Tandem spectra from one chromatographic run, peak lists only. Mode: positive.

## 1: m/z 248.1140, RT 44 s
|m/z|int|
|---:|---:|
|248.114|100|
|230.103|16|
|192.910|13|
|84.960|11|
|174.900|8|
|210.921|6|
|215.081|2|
|220.906|2|
|238.916|2|
|224.927|2|
|230.988|2|
|90.051|1|

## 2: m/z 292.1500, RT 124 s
|m/z|int|
|---:|---:|
|292.154|100|
|274.144|35|
|246.149|9|
|287.248|8|
|258.791|7|
|70.066|6|
|191.190|6|
|59.033|5|

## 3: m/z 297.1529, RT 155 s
|m/z|int|
|---:|---:|
|297.153|100|
|237.121|88|
|194.115|63|
|232.928|29|
|250.939|16|
|83.022|5|
|158.928|5|
|197.814|3|
|176.939|3|
|124.108|3|
|98.939|3|
|78.918|2|

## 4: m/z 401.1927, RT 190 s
|m/z|int|
|---:|---:|
|401.192|100|
|383.182|3|
|180.791|3|
|126.900|2|
|112.109|2|
|70.065|2|

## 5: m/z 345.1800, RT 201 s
|m/z|int|
|---:|---:|
|327.167|100|
|345.175|66|
|190.084|25|
|281.070|12|
|116.107|6|
|328.170|5|
|202.083|4|
|178.084|4|
|72.081|4|
|133.133|4|
|70.066|4|
|85.065|3|
|327.230|3|
|126.092|3|
|167.162|3|
|96.089|3|
|120.125|2|
|326.220|2|
|162.901|2|
|168.805|2|
|86.096|2|

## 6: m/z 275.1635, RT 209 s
|m/z|int|
|---:|---:|
|275.167|100|
|147.081|81|
|107.049|49|
|229.158|41|
|133.065|30|
|131.085|22|
|109.101|22|
|95.086|14|
|173.097|12|
|119.086|12|
|121.065|12|
|169.101|10|
|159.117|10|
|159.081|10|
|257.164|10|
|147.117|10|
|81.070|10|
|161.096|9|
|145.101|8|
|133.101|8|
|107.086|8|
|216.138|8|
|105.070|7|
|97.065|7|
|117.070|7|
|257.188|7|
|91.054|7|
|93.070|6|
|96.944|6|

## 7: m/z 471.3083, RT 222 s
|m/z|int|
|---:|---:|
|471.313|100|
|190.136|5|
|439.115|5|
|250.052|4|
|55.055|4|

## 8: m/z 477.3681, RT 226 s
|m/z|int|
|---:|---:|
|477.373|100|
|460.343|29|
|95.086|21|
|72.081|12|
|69.070|10|
|93.070|9|
|109.101|9|
|126.091|8|
|459.321|7|
|147.116|7|
|81.070|7|
|145.102|7|
|107.085|6|
|307.244|6|
|220.762|6|
|253.195|6|
|192.055|6|
|121.101|6|
|149.097|5|
|173.096|5|
|55.055|5|
|62.088|5|

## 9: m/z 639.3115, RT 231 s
|m/z|int|
|---:|---:|
|345.155|100|
|224.066|97|
|212.066|71|
|389.145|56|
|514.229|40|
|470.239|19|
|639.314|11|
|346.159|11|
|337.149|6|
|515.228|5|
|390.149|3|
|225.069|3|
|213.068|2|

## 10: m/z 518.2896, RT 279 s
|m/z|int|
|---:|---:|
|518.292|100|
|464.349|7|
|261.073|7|
|121.101|7|
|507.360|6|
|482.354|6|
|156.974|5|
|58.921|5|
|95.985|5|
|65.896|5|
|87.980|5|

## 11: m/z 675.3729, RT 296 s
|m/z|int|
|---:|---:|
|383.194|100|
|258.110|72|
|315.168|38|
|202.084|30|
|148.073|24|
|384.197|15|
|190.084|7|
|492.244|7|
|617.329|6|
|476.019|4|
|321.339|4|
|216.100|3|
|158.094|3|

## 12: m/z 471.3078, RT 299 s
|m/z|int|
|---:|---:|
|471.305|100|
|95.086|9|
|107.086|9|
|109.102|7|
|81.070|7|
|80.948|7|
|133.101|7|
|123.117|6|
|121.101|6|
|431.276|6|
|69.070|5|
|105.070|4|
|159.116|4|
|165.091|4|
|149.897|4|
|91.913|4|
|70.082|3|

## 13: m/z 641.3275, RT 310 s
|m/z|int|
|---:|---:|
|224.066|100|
|337.150|62|
|212.066|37|
|315.167|17|
|349.150|12|
|225.070|5|
|338.152|5|
|641.328|3|

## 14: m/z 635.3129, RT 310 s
|m/z|int|
|---:|---:|
|349.144|100|
|367.154|25|
|331.137|20|
|224.060|20|
|456.216|13|
|510.228|13|
|343.143|12|
|350.147|9|
|385.144|7|
|242.070|7|
|180.102|5|
|164.047|4|
|635.318|4|
|206.049|3|
|462.323|3|
|361.144|2|
|236.059|2|
|511.229|2|

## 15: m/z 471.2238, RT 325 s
|m/z|int|
|---:|---:|
|435.248|100|
|80.948|66|
|436.251|14|
|413.265|10|
|447.242|8|
|465.255|5|
|429.230|3|
|448.248|3|
|414.269|3|
|466.257|3|
|109.101|2|
|471.218|2|

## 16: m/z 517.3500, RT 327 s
|m/z|int|
|---:|---:|
|517.345|100|
|315.194|9|
|499.341|9|
|99.069|6|
|348.763|4|

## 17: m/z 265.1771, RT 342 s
|m/z|int|
|---:|---:|
|265.177|100|
|128.953|13|
|81.070|10|
|133.101|9|
|237.067|8|
|135.079|7|

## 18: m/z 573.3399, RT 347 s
|m/z|int|
|---:|---:|
|202.084|100|
|315.167|61|
|327.168|31|
|148.073|24|
|146.058|20|
|573.342|9|
|316.170|5|
|203.087|5|
|281.161|5|
|328.171|3|
|184.073|3|

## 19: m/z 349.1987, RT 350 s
|m/z|int|
|---:|---:|
|349.199|100|
|307.127|11|
|159.039|6|
|308.131|4|
|303.196|3|
|200.178|2|
|88.893|1|
|54.900|1|
|62.083|1|
|53.955|1|

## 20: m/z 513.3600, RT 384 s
|m/z|int|
|---:|---:|
|513.359|100|
|428.286|11|
|91.915|7|
|156.027|6|
|492.274|6|
|96.039|6|
|138.091|5|
|90.078|5|

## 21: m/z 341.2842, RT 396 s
|m/z|int|
|---:|---:|
|341.287|100|
|323.273|80|
|95.086|15|
|135.117|14|
|213.164|13|
|324.278|12|
|227.179|11|
|121.101|10|
|173.133|7|
|107.086|7|
|187.148|7|
|159.117|7|
|81.070|6|
|149.133|6|
|109.101|6|
|147.117|6|
|161.132|6|
|229.195|6|
|133.101|6|
|119.086|5|
|189.162|4|
|145.102|4|
|131.086|4|
|217.194|4|
|199.147|4|
|122.105|4|
|93.070|4|
|185.132|3|
|83.086|3|
|203.180|3|
|175.148|3|
|267.210|3|
|146.106|3|
|91.054|3|
|201.164|3|
|69.070|3|

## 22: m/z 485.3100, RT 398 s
|m/z|int|
|---:|---:|
|485.304|100|
|385.273|5|
|91.912|4|
|101.852|3|
|265.278|3|
|245.029|3|
|310.192|3|

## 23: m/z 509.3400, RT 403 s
|m/z|int|
|---:|---:|
|509.336|100|
|445.340|81|
|469.330|32|
|446.342|8|
|364.820|8|
|155.095|7|
|135.092|7|
|166.820|6|

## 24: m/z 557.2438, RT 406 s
|m/z|int|
|---:|---:|
|421.270|100|
|90.977|60|
|489.257|26|
|422.276|9|
|158.964|7|
|553.210|7|
|422.175|6|
|147.003|6|
|51.894|4|

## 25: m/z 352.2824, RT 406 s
|m/z|int|
|---:|---:|
|352.283|100|
|90.977|28|
|80.948|13|
|327.144|8|
|230.748|8|
|60.970|7|
|217.891|7|
|107.085|7|
|111.131|6|
|79.069|5|

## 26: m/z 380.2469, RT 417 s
|m/z|int|
|---:|---:|
|339.221|100|
|321.210|60|
|357.233|39|
|340.225|14|
|80.948|5|
|339.181|5|
|358.236|3|
|322.212|3|
|318.395|3|
|283.120|3|
|189.006|2|
|56.965|2|
|216.032|2|
|375.245|2|
|291.335|2|

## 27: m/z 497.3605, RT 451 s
|m/z|int|
|---:|---:|
|497.362|100|
|479.352|16|
|70.066|15|
|191.105|14|
|155.011|6|
|455.345|4|
|246.194|3|
|228.180|3|
|294.022|3|
|215.082|3|
|320.877|3|
|91.912|3|

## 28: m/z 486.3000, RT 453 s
|m/z|int|
|---:|---:|
|187.037|100|
|321.275|53|
|64.978|28|
|108.994|24|

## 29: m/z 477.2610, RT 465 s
|m/z|int|
|---:|---:|
|477.263|100|
|67.116|7|
|73.124|6|
|58.343|5|

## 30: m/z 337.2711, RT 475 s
|m/z|int|
|---:|---:|
|64.978|100|
|337.272|42|
|200.952|11|
|80.948|8|
|282.144|7|
|117.151|6|
|62.063|5|

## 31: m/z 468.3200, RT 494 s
|m/z|int|
|---:|---:|
|468.320|100|
|319.262|13|
|172.049|5|
|213.089|4|
|240.976|3|
|95.074|3|
|270.029|3|
|84.043|3|

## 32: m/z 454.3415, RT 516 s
|m/z|int|
|---:|---:|
|454.343|100|
|172.050|18|
|305.281|4|
|213.089|2|
|291.229|2|
|91.912|1|
|252.797|1|
|172.015|1|
|85.990|1|

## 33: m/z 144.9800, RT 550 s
|m/z|int|
|---:|---:|
|121.966|100|
|62.930|17|
|103.956|12|
|144.982|5|

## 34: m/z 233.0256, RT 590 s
|m/z|int|
|---:|---:|
|104.008|100|
|87.977|51|
|147.014|24|
|130.114|7|

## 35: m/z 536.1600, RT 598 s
|m/z|int|
|---:|---:|
|299.061|100|
|167.055|46|
|91.057|24|
|149.045|21|
|344.977|13|
|300.062|13|
|281.050|13|
|73.047|11|
|415.035|10|
|359.029|8|
|195.970|8|
|239.095|8|
|263.958|7|
|225.043|6|
|223.064|4|
|283.030|4|
|221.084|3|
|331.945|3|

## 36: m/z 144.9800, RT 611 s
|m/z|int|
|---:|---:|
|121.966|100|
|62.929|18|
|103.956|12|
|144.982|6|

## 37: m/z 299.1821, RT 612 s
|m/z|int|
|---:|---:|
|299.182|100|
|162.998|23|
|253.178|11|
|90.977|8|

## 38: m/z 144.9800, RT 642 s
|m/z|int|
|---:|---:|
|121.966|100|
|62.929|17|
|103.956|12|
|144.982|6|

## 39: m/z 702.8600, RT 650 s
|m/z|int|
|---:|---:|
|226.952|100|
|90.977|73|
|158.964|58|
|536.777|6|

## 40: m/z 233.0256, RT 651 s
|m/z|int|
|---:|---:|
|104.008|100|
|87.977|66|
|147.014|25|
|105.004|13|
|121.971|6|

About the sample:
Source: Rattus norvegicus
Mass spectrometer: Q Exactive
Preparation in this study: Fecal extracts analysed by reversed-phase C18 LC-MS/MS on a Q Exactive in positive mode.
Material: feces
Treatment: control diet
Setting: chronic disruption of rhythms
Dataset: ONR Primary - Rat - fecal
Tags: ONR, Stool, metabolomics, sleep, GNPS
